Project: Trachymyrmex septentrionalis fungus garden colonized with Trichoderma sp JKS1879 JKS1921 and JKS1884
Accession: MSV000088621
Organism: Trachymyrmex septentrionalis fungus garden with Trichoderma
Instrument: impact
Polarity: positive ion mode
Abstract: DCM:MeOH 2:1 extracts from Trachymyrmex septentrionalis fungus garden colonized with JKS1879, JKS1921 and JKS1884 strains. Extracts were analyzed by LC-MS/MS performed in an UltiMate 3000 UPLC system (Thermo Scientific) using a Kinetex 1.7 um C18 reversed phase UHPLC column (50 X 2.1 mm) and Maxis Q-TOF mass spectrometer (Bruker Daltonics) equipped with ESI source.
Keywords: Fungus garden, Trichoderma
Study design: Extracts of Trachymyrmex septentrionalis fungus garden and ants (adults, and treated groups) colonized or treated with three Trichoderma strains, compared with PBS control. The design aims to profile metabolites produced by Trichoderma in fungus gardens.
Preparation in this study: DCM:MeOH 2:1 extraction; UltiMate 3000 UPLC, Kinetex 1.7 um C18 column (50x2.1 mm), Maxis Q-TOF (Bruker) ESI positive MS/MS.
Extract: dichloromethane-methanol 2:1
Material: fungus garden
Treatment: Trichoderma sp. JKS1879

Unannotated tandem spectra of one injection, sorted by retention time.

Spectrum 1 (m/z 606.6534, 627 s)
BIG PEAKS (over 40%): 606.6532 | MID-SIZE PEAKS (10 to 40%): 296.3312 284.2946 | SMALL PEAKS (up to 10%): 604.6629 284.3372 323.3262 267.2669 352.3931 323.3524 340.3541

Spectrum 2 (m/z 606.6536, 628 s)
BIG PEAKS (over 40%): 606.6556 | MID-SIZE PEAKS (10 to 40%): 267.2693 284.2932 | SMALL PEAKS (up to 10%): 296.3294 323.3263 590.6490 284.3369 352.3875 356.3937 310.3112

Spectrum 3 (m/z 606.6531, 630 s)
BIG PEAKS (over 40%): 606.6542 | MID-SIZE PEAKS (10 to 40%): 296.3318 | SMALL PEAKS (up to 10%): 267.2668 284.2916 323.3367 604.6434 297.3296 338.3842 590.6506 352.3999

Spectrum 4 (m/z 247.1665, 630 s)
BIG PEAKS (over 40%): 124.0913 148.0911 | MID-SIZE PEAKS (10 to 40%): 125.0937 107.0668 | SMALL PEAKS (up to 10%): 123.0644 167.9942 175.0727

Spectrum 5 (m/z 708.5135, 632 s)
BIG PEAKS (over 40%): 495.2660 551.3326 607.3863 474.3750 236.1509 | MID-SIZE PEAKS (10 to 40%): 472.3575 663.4511 496.2671 552.3330 608.3847

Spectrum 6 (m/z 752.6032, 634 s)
BIG PEAKS (over 40%): 734.5916 474.3789 735.5964 750.5852 | MID-SIZE PEAKS (10 to 40%): 475.3795 752.5991 236.1526 456.3733 736.6038 496.3671

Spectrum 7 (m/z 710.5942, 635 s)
BIG PEAKS (over 40%): 710.5894 474.3766 607.3912 | MID-SIZE PEAKS (10 to 40%): 236.1512 551.3244 472.3650 641.5095 475.3753 495.2592 552.3349

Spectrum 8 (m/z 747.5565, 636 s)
BIG PEAKS (over 40%): 433.3046 | MID-SIZE PEAKS (10 to 40%): 747.5638 492.3244 505.3271 434.3133 617.4171 435.3119 493.3326 506.3286 | SMALL PEAKS (up to 10%): 474.3895

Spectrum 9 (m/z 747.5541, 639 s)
BIG PEAKS (over 40%): 433.3050 617.4156 618.4254 | MID-SIZE PEAKS (10 to 40%): 434.3094 747.5480 | SMALL PEAKS (up to 10%): 207.0940 619.4255 492.3250 474.3847 451.2934

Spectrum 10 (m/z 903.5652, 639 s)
BIG PEAKS (over 40%): 520.2439 903.5625 606.2823 | MID-SIZE PEAKS (10 to 40%): 521.2457 519.2361 607.2860 492.2504 886.5561 460.2223 575.2652

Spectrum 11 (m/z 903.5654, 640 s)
BIG PEAKS (over 40%): 520.2460 903.5668 606.2819 | MID-SIZE PEAKS (10 to 40%): 607.2880 519.2385 521.2467 492.2517 460.2248 886.5665 635.2848

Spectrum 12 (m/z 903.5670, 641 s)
BIG PEAKS (over 40%): 520.2459 606.2820 903.5649 | MID-SIZE PEAKS (10 to 40%): 607.2853 519.2422 521.2486 492.2529 548.2769 575.2651 460.2263
